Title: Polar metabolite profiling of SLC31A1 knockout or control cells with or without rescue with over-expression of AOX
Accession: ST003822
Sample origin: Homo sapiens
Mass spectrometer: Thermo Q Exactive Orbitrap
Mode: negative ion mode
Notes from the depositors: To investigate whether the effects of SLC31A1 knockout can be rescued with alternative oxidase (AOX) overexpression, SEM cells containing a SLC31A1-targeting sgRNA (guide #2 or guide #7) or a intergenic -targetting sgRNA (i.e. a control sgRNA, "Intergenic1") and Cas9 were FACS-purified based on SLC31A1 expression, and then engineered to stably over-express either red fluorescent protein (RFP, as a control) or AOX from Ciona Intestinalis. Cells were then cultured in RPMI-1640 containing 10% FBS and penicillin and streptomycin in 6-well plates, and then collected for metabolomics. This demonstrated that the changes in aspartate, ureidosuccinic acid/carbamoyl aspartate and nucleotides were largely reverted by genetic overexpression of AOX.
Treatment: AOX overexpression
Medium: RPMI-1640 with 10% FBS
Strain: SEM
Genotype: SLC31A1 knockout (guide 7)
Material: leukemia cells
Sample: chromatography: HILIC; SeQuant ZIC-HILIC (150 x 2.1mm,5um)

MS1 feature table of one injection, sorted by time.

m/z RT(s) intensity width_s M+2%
127.004 436 9.9e5 55 -
218.036 436 9.9e5 18 -
368.011 436 4.7e5 53 -
304.038 436 4.5e5 20 -
374.079 436 4.1e5 21 -
345.084 436 3.9e5 34 -
193.036 436 3.7e5 46 -
140.036 436 1.8e5 58 -
406.044 436 1.8e5 19 -
96.009 436 1.3e5 48 -
563.107 436 1.3e5 19 -
449.057 436 1.2e5 9 -
96.970 436 8.1e4 7 -
227.068 436 7.5e4 6 -
261.040 437 9.3e4 27 -
190.094 437 1.6e6 16 -
375.075 437 1.5e6 18 -
164.989 437 6.6e5 42 -
187.025 437 5.8e5 49 -
183.000 437 4.5e5 43 -
170.994 437 4.2e5 28 -
182.094 437 3.8e5 21 -
105.023 437 2.2e5 13 -
150.068 437 2.1e5 39 -
530.121 437 1.6e5 25 -
170.046 437 1.5e5 43 -
118.030 437 1.4e5 48 -
253.003 437 1.3e5 6 -
189.091 437 1.1e5 10 -
105.048 437 1.0e5 15 -
254.079 437 8.9e4 13 -
228.013 437 8.3e4 6 -
407.064 437 8.3e4 15 -
531.117 439 6.3e5 24 -
425.058 439 1.6e5 19 -
251.041 439 9.9e4 21 -
503.087 439 7.7e4 18 -
297.047 439 2.5e5 21 -
471.100 439 1.2e5 27 -
154.002 439 1.2e5 6 -
197.994 439 1.1e5 7 -
195.051 439 1.1e5 24 -
207.034 439 9.1e4 24 -
573.092 440 7.8e4 30 -
784.156 440 9.2e4 12 -
257.031 442 1.5e6 21 -
206.031 442 1.5e6 28 -
112.988 442 5.8e5 9 -
330.047 442 3.1e5 31 -
476.086 442 2.7e5 22 -
139.051 442 1.9e5 36 -
127.040 442 1.6e5 46 -
532.121 442 1.6e5 23 -
197.996 442 1.4e5 15 -
475.091 442 1.3e5 21 -
233.067 442 8.8e4 25 -
172.958 442 8.4e4 9 -
382.983 442 7.9e4 9 -
154.003 443 1.5e5 16 -
157.014 443 1.5e5 37 -
93.035 443 1.4e5 42 -
279.036 443 1.0e5 24 -
398.059 443 9.9e4 21 -
112.040 443 9.6e4 16 -
171.067 443 8.9e4 24 -
129.031 443 8.5e4 18 -
139.998 443 8.3e4 19 -
259.046 445 7.2e5 45 -
149.046 445 6.7e5 30 -
121.041 445 2.0e5 40 -
294.055 445 2.0e5 42 -
164.036 445 8.8e4 13 -
211.025 445 8.5e4 18 -
125.002 445 8.3e4 21 -
84.009 445 7.9e4 13 -
158.046 445 7.7e4 7 -
80.965 446 1.2e6 43 -
87.009 446 1.0e6 28 -
320.044 446 2.1e5 21 -
401.058 446 2.0e5 36 -
325.999 446 1.7e5 17 -
575.109 446 1.7e5 19 -
419.065 446 1.7e5 10 -
199.991 446 1.6e5 52 -
145.051 446 1.5e5 51 -
118.015 446 1.5e5 40 -
168.013 446 1.2e5 30 -
341.976 446 8.4e4 14 -
205.036 446 8.1e4 7 -
225.005 446 8.0e4 16 -
162.041 448 7.6e5 28 -
199.171 448 1.6e5 52 -
154.004 448 1.3e5 7 -
474.088 448 1.2e5 21 -
304.049 448 1.1e5 22 -
479.085 449 3.3e5 21 -
229.036 449 3.0e5 25 -
127.999 449 1.8e5 37 -
393.068 449 1.5e5 27 -
301.057 449 1.5e5 17 -
